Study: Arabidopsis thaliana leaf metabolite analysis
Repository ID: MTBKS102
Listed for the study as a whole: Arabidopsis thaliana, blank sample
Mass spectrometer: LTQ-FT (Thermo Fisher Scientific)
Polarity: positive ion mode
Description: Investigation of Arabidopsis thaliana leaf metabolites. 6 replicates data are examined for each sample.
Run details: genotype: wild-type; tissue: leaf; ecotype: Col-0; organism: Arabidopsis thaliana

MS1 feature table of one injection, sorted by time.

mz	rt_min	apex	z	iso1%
378.028	45.16	1.0e4	-	-
377.041	45.28	1.3e4	-	-
1254.532	45.30	1.5e4	-	-
607.264	45.31	1.1e4	-	-
631.421	45.33	2.6e4	-	-
540.947	45.34	1.9e4	-	-
793.473	45.36	1.7e4	-	-
416.214	45.36	1.1e4	-	-
1125.629	45.37	1.2e4	-	-
1124.592	45.37	6.6e3	-	-
1119.726	45.39	2.9e4	-	-
380.032	45.44	2.7e4	-	-
377.042	45.44	1.6e4	-	-
376.042	45.47	1.2e4	-	-
953.435	45.48	1.5e4	-	-
376.032	45.48	8.2e3	-	-
840.510	45.50	3.1e4	1	44
1123.806	45.51	6.4e3	-	-
873.462	45.53	1.3e4	-	-
235.178	45.56	2.2e4	-	-
811.919	45.57	1.2e4	-	-
271.188	45.62	1.5e4	-	-
376.042	45.65	1.5e4	-	-
307.996	45.66	6.6e3	-	-
1102.651	45.66	6.5e3	-	-
309.004	45.71	1.4e4	-	-
271.188	45.77	1.5e4	-	-
540.613	45.80	1.7e4	-	-
378.029	45.80	6.1e3	-	-
1101.646	45.82	7.7e3	-	-
609.290	45.83	1.1e4	-	-
1254.534	45.85	1.3e4	-	-
1253.531	45.91	2.1e4	-	-
833.466	45.92	1.9e4	-	-
877.493	45.97	2.0e4	-	-
311.995	45.98	2.7e4	-	-
811.503	45.98	2.0e4	-	-
875.513	45.98	1.9e4	-	-
1109.661	45.98	1.5e4	-	-
309.993	45.98	7.9e3	-	-
378.027	45.98	6.7e3	-	-
311.001	46.01	1.4e4	-	-
1127.694	46.03	9.5e3	-	-
1123.777	46.03	9.3e3	-	-
810.941	46.03	8.1e3	-	-
271.188	46.04	1.7e4	-	-
379.038	46.04	1.5e4	-	-
816.459	46.11	3.7e4	-	-
1254.533	46.12	1.2e4	-	-
810.500	46.13	3.5e4	-	-
905.487	46.20	3.7e4	1	49
877.493	46.23	1.3e4	-	-
378.027	46.26	6.8e3	-	-
1127.691	46.27	7.9e3	-	-
271.188	46.44	1.6e4	-	-
607.265	46.46	1.6e4	-	-
1141.658	46.47	1.3e4	-	-
877.492	46.55	2.9e4	-	-
875.475	46.55	1.0e4	-	-
309.993	46.58	9.5e3	-	-
311.995	46.61	3.0e4	-	-
847.482	46.62	1.8e4	-	-
609.291	46.62	1.3e4	-	-
1081.612	46.64	1.5e4	-	-
1123.565	46.64	9.2e3	-	-
1175.620	46.64	8.0e3	-	-
953.424	46.65	1.6e4	-	-
815.489	46.65	7.4e3	-	-
377.041	46.67	1.3e4	-	-
810.500	46.70	4.2e4	1	48
236.184	46.73	3.1e4	-	-
905.487	46.77	3.2e4	1	53
875.477	46.79	2.1e4	-	-
1254.534	46.85	1.5e4	-	-
757.413	46.87	4.0e4	-	-
1127.692	46.94	9.2e3	-	-
1125.631	46.96	1.7e4	-	-
607.265	47.00	1.6e4	-	-
1119.726	47.02	1.8e4	-	-
877.492	47.03	2.2e4	-	-
1081.610	47.06	1.4e4	-	-
810.500	47.08	3.8e4	1	52
1124.910	47.08	8.6e3	-	-
378.039	47.14	8.9e3	-	-
905.488	47.20	1.2e4	-	-
1127.693	47.20	1.1e4	-	-
376.042	47.23	9.6e3	-	-
813.440	47.25	1.4e4	-	-
811.920	47.25	1.3e4	-	-
271.188	47.26	1.9e4	-	-
847.481	47.28	2.6e4	1	60
875.477	47.28	2.2e4	-	-
842.526	47.28	1.1e4	-	-
311.995	47.31	2.5e4	-	-
379.039	47.31	1.2e4	-	-
1123.774	47.32	5.2e3	-	-
377.041	47.34	1.1e4	-	-
1175.626	47.35	9.9e3	-	-
1141.659	47.37	1.2e4	-	-
878.495	47.37	1.1e4	-	-
236.184	47.38	3.8e4	-	-
309.004	47.44	1.2e4	-	-
380.032	47.49	2.3e4	-	-
811.921	47.51	1.5e4	-	-
1127.692	47.52	1.3e4	-	-
838.532	47.54	1.3e4	-	-
847.481	47.57	2.3e4	-	-
1081.610	47.58	1.2e4	-	-
1253.531	47.60	1.4e4	1	91
607.265	47.61	1.4e4	-	-
271.188	47.63	1.9e4	-	-
380.032	47.67	2.3e4	-	-
376.041	47.69	1.3e4	-	-
843.486	47.70	3.6e4	1	48
875.476	47.73	1.8e4	-	-
815.455	47.75	2.9e4	-	-
377.041	47.75	1.4e4	-	-
877.493	47.78	1.5e4	-	-
378.028	47.78	6.4e3	-	-
379.038	47.79	1.4e4	-	-
1109.661	47.79	8.2e3	-	-
1081.610	47.81	1.5e4	-	-
1122.645	47.83	9.0e3	-	-
376.042	47.84	8.9e3	-	-
878.494	47.90	1.3e4	-	-
1198.645	47.92	2.1e4	-	-
407.208	47.95	3.7e4	-	-
1119.727	47.95	2.2e4	-	-
1198.143	47.96	3.1e4	-	-
795.440	47.96	2.5e4	-	-
378.039	47.96	1.4e4	-	-
1154.491	47.98	3.6e4	1	62
859.415	47.99	3.6e4	-	-
814.441	48.02	1.1e4	-	-
847.481	48.05	2.8e4	-	-
860.419	48.05	1.8e4	-	-
613.393	48.05	1.7e4	-	-
1121.641	48.05	1.5e4	-	-
614.429	48.07	1.2e4	-	-
235.182	48.08	3.8e4	-	-
849.386	48.08	2.3e4	-	-
614.397	48.10	9.3e3	-	-
875.476	48.11	3.1e4	-	-
953.423	48.17	1.8e4	-	-
1127.691	48.22	1.3e4	-	-
811.418	48.23	2.3e4	-	-
1121.640	48.23	9.6e3	-	-
1123.774	48.25	6.3e3	-	-
607.265	48.31	1.4e4	-	-
271.188	48.33	1.8e4	-	-
235.183	48.39	4.2e4	-	-
1121.642	48.42	1.5e4	-	-
379.038	48.42	1.1e4	-	-
843.487	48.45	3.7e4	-	-
838.530	48.52	1.0e4	-	-
1123.578	48.54	1.1e4	-	-
845.445	48.58	3.0e4	-	-
891.441	48.60	1.8e4	-	-
1415.762	48.60	1.7e4	-	-
1184.517	48.61	1.6e4	-	-
1253.532	48.61	1.3e4	-	-
376.040	48.63	2.4e4	-	-
645.436	48.66	3.5e4	1	49
847.481	48.66	1.3e4	-	-
423.723	48.66	1.2e4	-	-
829.441	48.66	1.0e4	-	-
271.188	48.67	2.1e4	-	-
309.004	48.67	1.8e4	-	-
1182.520	48.67	1.7e4	1	80
892.446	48.67	9.6e3	-	-
881.412	48.69	1.6e4	-	-
1141.661	48.71	1.3e4	-	-
1109.659	48.72	9.8e3	-	-
857.466	48.74	2.7e4	-	-
423.221	48.74	1.7e4	-	-
846.448	48.74	1.4e4	-	-
807.489	48.75	1.8e4	-	-
1041.662	48.77	1.4e4	-	-
308.003	48.77	1.2e4	-	-
377.042	48.77	1.1e4	-	-
1213.653	48.77	8.5e3	-	-
844.491	48.77	6.9e3	-	-
1121.640	48.86	1.3e4	-	-
380.032	48.95	2.0e4	-	-
376.042	48.98	9.3e3	-	-
235.182	49.04	3.3e4	-	-
645.436	49.09	1.2e4	-	-
830.474	49.10	2.8e4	-	-
1109.663	49.10	1.2e4	-	-
845.445	49.10	1.0e4	-	-
1081.612	49.15	1.9e4	-	-
1123.779	49.15	8.3e3	-	-
852.510	49.18	3.6e4	-	-
873.440	49.18	1.7e4	-	-
1127.689	49.19	1.6e4	-	-
844.489	49.21	1.8e4	-	-
1121.642	49.21	1.2e4	1	106
378.039	49.22	8.5e3	-	-
379.039	49.24	1.2e4	-	-
307.996	49.24	6.9e3	-	-
